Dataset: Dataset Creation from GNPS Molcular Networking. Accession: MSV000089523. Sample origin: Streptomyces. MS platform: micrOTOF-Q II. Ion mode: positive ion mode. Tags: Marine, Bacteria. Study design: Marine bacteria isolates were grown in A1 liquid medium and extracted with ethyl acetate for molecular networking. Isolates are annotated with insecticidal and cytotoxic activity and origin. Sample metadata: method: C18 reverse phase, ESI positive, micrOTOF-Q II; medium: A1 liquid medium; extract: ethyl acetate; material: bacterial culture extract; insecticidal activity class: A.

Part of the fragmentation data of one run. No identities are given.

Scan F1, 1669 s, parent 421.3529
strong (>30%): 133.0814 421.3466
medium (5-30%): 89.0489 99.1292 107.0717 123.1165 127.1356 149.0149 195.1167 239.1372 307.2332 319.2705 333.2862 355.2701 363.3091 377.2986 407.3304
weak (<5%): 404.2938

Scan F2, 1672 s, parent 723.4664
strong (>30%): 723.4608
weak (<5%): 537.4737 721.5053

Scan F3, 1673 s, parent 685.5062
strong (>30%): 315.2888 503.3030 685.5008
medium (5-30%): 133.0860 265.1643 283.1613 309.1867 316.2911 327.1924 353.2151 355.2715 397.2399 415.2580 459.2882 504.3053 553.4240 671.4777 683.4096

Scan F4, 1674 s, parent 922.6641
strong (>30%): 89.0538 315.2787 355.2882 358.1533 399.3172 667.4391 906.6785 907.6340
medium (5-30%): 327.2891 394.3151 407.1880 429.0479 442.3026 486.2850 565.5177 724.4382 889.8145 908.6887

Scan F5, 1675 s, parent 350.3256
strong (>30%): 151.0935 333.3018
medium (5-30%): 89.0575 97.0952 99.1124 107.0676 113.1363 127.1532 133.0844 334.2935
weak (<5%): 85.0963 111.1098 125.1391 134.0889 142.1730 152.0816 317.2869 335.3032

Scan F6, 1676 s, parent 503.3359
strong (>30%): 503.3304
medium (5-30%): 501.3459
weak (<5%): 121.0987 130.1547 231.1090 260.8767 318.3972 389.2124 500.4269 501.1879

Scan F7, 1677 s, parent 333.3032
strong (>30%): 89.0581 107.0633 133.0915 151.1028 269.2426 286.1331
medium (5-30%): 193.0271 319.0949 319.3051 331.2495

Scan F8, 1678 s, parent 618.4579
strong (>30%): 133.0841 291.2296 415.2522 416.2545 598.4581 599.4582 601.4265 615.4837 616.4857 618.4532
medium (5-30%): 134.0898 316.2890 399.2336 417.2564 525.3759 526.3774 600.4597 602.4342

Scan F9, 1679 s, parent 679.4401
strong (>30%): 679.4354
weak (<5%): 676.4676 677.4727

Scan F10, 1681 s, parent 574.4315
strong (>30%): 133.0847 291.2290 371.2265 372.2290 373.2281 554.4297 555.4316 571.4560
medium (5-30%): 134.0871 269.1715 328.2047 335.2553 355.2115 481.3474 556.4382 557.4037 572.4616 574.4261

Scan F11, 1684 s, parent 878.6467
strong (>30%): 862.6235 863.5981
medium (5-30%): 89.0567 131.0622 133.0834 398.2379 402.9603 415.2429 428.1508 485.2977 574.3359 581.4372 592.3602 643.8727 681.3891 806.8002 823.7863 875.6718

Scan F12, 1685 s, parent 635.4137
strong (>30%): 635.4090
weak (<5%): 632.4421 633.4360

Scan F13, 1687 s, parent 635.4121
strong (>30%): 635.4090
weak (<5%): 632.4286 633.4525

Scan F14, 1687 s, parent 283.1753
strong (>30%): 121.1011
medium (5-30%): 107.4952 219.4081

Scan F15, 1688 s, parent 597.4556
strong (>30%): 315.2914 415.2502 583.4500 595.3518 597.4543
medium (5-30%): 133.0849 271.2616 283.1684 301.2666 309.1856 327.1984 359.3074 371.2240 416.2504 509.3961 553.4274 554.4406 584.4408

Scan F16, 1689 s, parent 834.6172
strong (>30%): 834.6069
medium (5-30%): 817.5822 818.5839 819.5909
weak (<5%): 89.0524 117.0832 133.0858 134.0897 315.2836 316.2841 353.2100 354.2233 397.2455 635.3810 636.3891 644.8678 820.5875 831.4536

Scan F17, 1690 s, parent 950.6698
strong (>30%): 619.4377
medium (5-30%): 297.0324 452.4045 531.2551 531.3738 575.4352 582.8914 591.5786 592.6035 620.4238 621.4629 658.5822 744.0826 755.6758 756.6279 765.7814 818.8154 948.0947

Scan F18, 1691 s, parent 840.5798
strong (>30%): 707.4764
medium (5-30%): 117.1053 272.1743 320.1501 337.1517 398.1948 400.3524 427.3693 443.3067 541.2982 552.4681 553.1834 707.7556 708.2873 708.4730 708.7368 709.5198 811.4141

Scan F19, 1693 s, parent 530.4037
strong (>30%): 133.0841 291.2291 311.1856 327.1997 328.2038 329.2051 510.4042 511.4069
medium (5-30%): 134.0880 283.1754 284.1742 292.2330 312.1870 316.2878 331.2625 512.4130 513.3784 527.4301

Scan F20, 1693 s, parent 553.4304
strong (>30%): 327.2011 371.2232 539.4097
medium (5-30%): 89.0526 133.0924 283.1684 302.2616 315.2948 328.2024 372.2200 407.3365 509.3922 551.3311 553.4286
weak (<5%): 113.1270 284.1668 335.2546 451.3615

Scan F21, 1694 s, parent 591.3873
strong (>30%): 591.3838
weak (<5%): 589.4062

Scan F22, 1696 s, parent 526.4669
strong (>30%): 133.0850 327.2006 509.4027
medium (5-30%): 89.0551 134.0869 177.1129 183.2118 283.1738 315.2875 328.2043 510.4052 511.4084
weak (<5%): 113.1298 117.0880 127.1455 271.2613 421.3489 465.3739

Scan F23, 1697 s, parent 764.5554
strong (>30%): 764.5458
medium (5-30%): 335.2486 487.2889 613.4288 614.4272 747.5237 748.5236
weak (<5%): 121.0671 273.2112 291.2300 317.2566 355.2701 555.3708 556.3694 671.4552 750.5170 761.5737 762.5564

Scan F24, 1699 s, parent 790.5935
strong (>30%): 790.5855
medium (5-30%): 773.5584 774.5611
weak (<5%): 117.0870 133.0863 309.1906 310.1891 315.2902 353.2189 355.2797 397.2493 441.2760 591.3536 592.3633 605.5461 775.5583 776.5765 783.9698

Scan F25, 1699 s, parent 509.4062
strong (>30%): 133.0852 283.1739 327.1982
medium (5-30%): 95.0818 328.2004 329.2063 465.3756 495.3948
weak (<5%): 85.1020 89.0545 96.0377 117.0850 130.1554 134.0867 284.1661 301.2752 321.2957 501.3388

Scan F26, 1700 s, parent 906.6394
strong (>30%): 575.4075
medium (5-30%): 131.0649 310.2851 328.3543 355.2862 399.3961 413.2775 560.3260 569.5181 576.4129 578.3840 600.2861 601.4211 620.3109 624.0045 663.4325 746.5247 891.5801

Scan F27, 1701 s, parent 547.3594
strong (>30%): 547.3575
weak (<5%): 337.1740 544.3727 545.3756

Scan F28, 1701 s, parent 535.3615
strong (>30%): 532.3860 533.3883 535.3565
weak (<5%): 292.2292 293.2288 312.1829 337.1866 531.3945 532.6808

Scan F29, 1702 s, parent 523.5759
strong (>30%): 133.0847 327.2001 509.4021
medium (5-30%): 117.0882 177.1136 183.2117 283.1738 315.2874 465.3762 510.4053
weak (<5%): 89.0547 111.1152 113.1303 127.1459 271.2615 309.1904 328.2046 421.3521

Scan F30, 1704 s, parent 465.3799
strong (>30%): 133.0808 283.1743
medium (5-30%): 134.0789 284.1779 301.2690 421.3478 451.3521 463.2464
weak (<5%): 117.1269 141.1649 239.1455 253.0649 334.0593 396.1306 396.2484 397.3111 422.3395 431.2581

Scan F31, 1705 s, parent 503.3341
strong (>30%): 503.3322
weak (<5%): 501.3591

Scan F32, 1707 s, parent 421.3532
strong (>30%): 133.0850 421.3583
medium (5-30%): 89.0561 97.0634 111.0601 117.0489 131.0840 134.0910 138.9923 151.0893 203.1709 239.1406 271.3163 297.1350 301.2777 316.3010 337.1806 407.3217

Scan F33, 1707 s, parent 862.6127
strong (>30%): 862.6131
medium (5-30%): 87.0452 117.0907 282.1461 341.3155 399.3216 443.3318 455.3121 493.2697 531.3961 700.1655 701.8615 721.7341 779.5732 846.5562 846.9000 847.5921 860.2411

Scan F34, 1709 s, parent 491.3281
strong (>30%): 488.3613 489.3626 491.3337
weak (<5%): 292.2280 355.2911 357.1494 391.1972 398.1672 405.2302 437.3554 487.3517 488.8178

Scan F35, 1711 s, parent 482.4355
strong (>30%): 133.0848 283.1745 465.3763
medium (5-30%): 89.0542 134.0872 177.1134 284.1775 466.3781
weak (<5%): 111.1150 113.1296 117.0895 127.1450 183.2127 271.2629 315.2871 377.3237 421.3512 467.3818

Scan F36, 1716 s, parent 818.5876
strong (>30%): 818.5817
weak (<5%): 87.0401 117.0864 133.0845 257.2482 301.2788 352.2047 355.2827 521.4080 633.3470 801.5642 802.5652 803.5615 804.5860 815.2089 816.1187

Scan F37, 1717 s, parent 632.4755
strong (>30%): 355.2160 481.3506 615.4438 632.4662
medium (5-30%): 269.1706 291.2263 305.2433 331.2659 335.2561 337.1903 356.2180 399.2320 414.3692 482.3562 499.3642 539.3894 557.4090 616.4446

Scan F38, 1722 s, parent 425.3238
strong (>30%): 291.2264 292.2373 407.3369 408.3311 423.3090
medium (5-30%): 91.0517 96.0455 96.0917 118.0741 185.1351 239.1533 301.2741 324.2122 355.2759 364.3069 373.2565 379.2726 409.3294

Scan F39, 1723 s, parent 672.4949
strong (>30%): 525.3723 659.4651 672.4976
medium (5-30%): 121.0655 291.2271 313.2112 399.2323 459.2751 583.4176 655.4941
weak (<5%): 131.0689 301.2696 331.2651 333.2459 335.2510 355.2758 601.4227 656.4847

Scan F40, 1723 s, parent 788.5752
strong (>30%): 788.5683
medium (5-30%): 773.5593
weak (<5%): 115.0713 286.2040 301.2660 309.1954 311.3154 315.2931 353.2082 387.2581 421.3475 447.3022 457.2998 589.3293 591.3622 685.4941 772.5581 774.5737

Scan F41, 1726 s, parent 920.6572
strong (>30%): 337.1712 338.1717 631.4067 633.4332
medium (5-30%): 134.0940 141.0771 285.2455 311.2678 339.1256 378.2139 379.2058 629.3791 630.3642 630.5807 633.6014 634.2444 888.7742 905.6183

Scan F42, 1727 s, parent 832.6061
strong (>30%): 832.6006
medium (5-30%): 87.0378 111.1138 117.0915 131.0867 281.1638 315.2895 337.1800 399.3144 422.1973 542.1744 547.3264 632.6361 806.5042 817.5664 818.5924
weak (<5%): 283.2955 704.0374

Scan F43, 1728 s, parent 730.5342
strong (>30%): 730.5306
medium (5-30%): 355.2707 627.4586 715.5217 716.5150 728.5107
weak (<5%): 117.0990 301.2633 310.2625 353.2548 356.2770 399.3079 437.1033 495.3792 547.3337 628.4672 713.5190 727.4741

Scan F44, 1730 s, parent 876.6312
strong (>30%): 130.1551 133.0857 263.1414 270.0154 351.2185 352.2042 367.3303 398.1598 497.7758 536.2103 548.3033 661.5449 711.0721 717.7898 802.8989 861.5897 862.5938 863.5624

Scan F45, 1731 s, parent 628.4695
strong (>30%): 615.4442 628.4656
medium (5-30%): 269.1732 291.2312 301.2720 331.2619 335.2577 337.1847 355.2094 399.2386 413.3720 415.2515 416.2552 481.3472 539.3961 583.4386 611.4617 612.4761

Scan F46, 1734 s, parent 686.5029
strong (>30%): 686.4995
medium (5-30%): 583.4441 584.4501 671.4879 684.4758
weak (<5%): 301.2679 302.2905 355.2781 357.1367 363.3095 371.2299 373.1201 415.2607 451.3563 585.4448 653.4742 672.4984 683.4788

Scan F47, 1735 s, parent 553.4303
strong (>30%): 371.2259 539.4119 551.3384
medium (5-30%): 95.0821 109.0937 117.0925 133.0802 299.3394 301.2717 327.1944 367.2621 372.2237 389.2452 495.3914 509.4063 540.4097 550.3725 551.6017

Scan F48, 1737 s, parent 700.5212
strong (>30%): 700.5192
medium (5-30%): 503.3011 685.5071 686.5051
weak (<5%): 133.0830 315.2838 316.2987 337.1836 338.1702 351.2015 355.2870 501.2921 504.3017 539.4171 597.4632 683.4846 697.4292 698.4890

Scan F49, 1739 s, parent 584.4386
strong (>30%): 371.2269 539.4094 584.4370
medium (5-30%): 283.1724 291.2324 301.2717 305.2468 311.1795 327.1956 331.2537 355.2090 372.2268 437.3175 540.4147 567.4321 571.4184
weak (<5%): 399.2293 568.4457

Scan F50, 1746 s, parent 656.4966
strong (>30%): 637.2993 638.3035
medium (5-30%): 337.0207 338.0241 393.0824 581.2410 582.2404 639.3094 641.4811 656.4906
weak (<5%): 315.2798 378.0491 459.2775 469.1142 525.1783 583.2482 640.3060 642.4808

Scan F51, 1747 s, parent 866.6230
strong (>30%): 161.0912 261.2194 291.2389 309.1621 341.3306 397.3438 399.4704 415.3658 479.1331 513.3497 553.2739 577.3892 619.4176 657.4873 658.4498 659.4422 732.9938 850.5693

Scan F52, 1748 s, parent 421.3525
strong (>30%): 91.0473 95.0759 117.0647 121.0324 131.0816 133.0835 266.2567 271.2554 279.1456 295.2266 301.2768 305.2381 337.1788 348.2852 377.3070 402.3568 407.3473 419.2589

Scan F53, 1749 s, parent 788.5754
strong (>30%): 788.5675
weak (<5%): 109.0984 117.0844 133.0822 307.1721 315.2851 355.2680 369.3665 503.2952 589.3378 590.3456 591.3623 771.5518 772.5325 773.5471 774.5565

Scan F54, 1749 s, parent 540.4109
strong (>30%): 327.1990 495.3858 523.4134 538.5869 540.4111
medium (5-30%): 101.0540 105.0704 133.0840 283.1764 301.2692 305.2496 311.1780 328.1982 329.2005 329.2989 496.3909 524.4157 527.3886

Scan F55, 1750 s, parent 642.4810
strong (>30%): 642.4754
medium (5-30%): 625.4485
weak (<5%): 87.0406 133.0833 257.2442 301.2685 302.2774 307.1816 315.1952 345.2976 413.2316 415.2455 457.2617 458.2616 539.4155 626.4553 627.4591 628.4609

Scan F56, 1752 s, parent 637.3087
strong (>30%): 310.2383 581.2353 634.4733 635.4496
medium (5-30%): 315.1971 332.2821 337.0245 356.2109 357.2189 378.0458 380.3282 381.3240 393.0845 421.2405 483.3574 582.2338 617.4423 625.4399

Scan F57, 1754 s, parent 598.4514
strong (>30%): 495.3863 598.4494
medium (5-30%): 301.2747 327.2017 415.2560 496.3909 583.4385 584.4382
weak (<5%): 133.0861 265.1652 309.1895 371.2223 407.3402 451.3654 497.4007 581.4418 595.4017 596.4319

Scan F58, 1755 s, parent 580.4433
strong (>30%): 377.2156
medium (5-30%): 99.0419 289.1676 333.1988 355.2812 363.1959 369.2961 371.2225 378.2140 397.3492 398.3428 399.3621 413.3191 567.4399 577.3272 578.3326
weak (<5%): 457.3363 465.3937

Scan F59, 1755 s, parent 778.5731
strong (>30%): 778.5630
medium (5-30%): 355.2778 443.2594 569.3995 570.4183 627.4384 761.5356 762.5394
weak (<5%): 121.0612 273.2177 291.2240 292.2301 299.1829 305.2443 335.2617 356.2749 377.2658 587.4224

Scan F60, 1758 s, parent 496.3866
strong (>30%): 283.1739 451.3573 496.3841
medium (5-30%): 111.1127 133.0834 284.1766 301.2685 337.1807 452.3604 453.3710 477.3711 479.3901 494.5493
weak (<5%): 97.0960 135.1218 403.3626 407.3358 480.3914
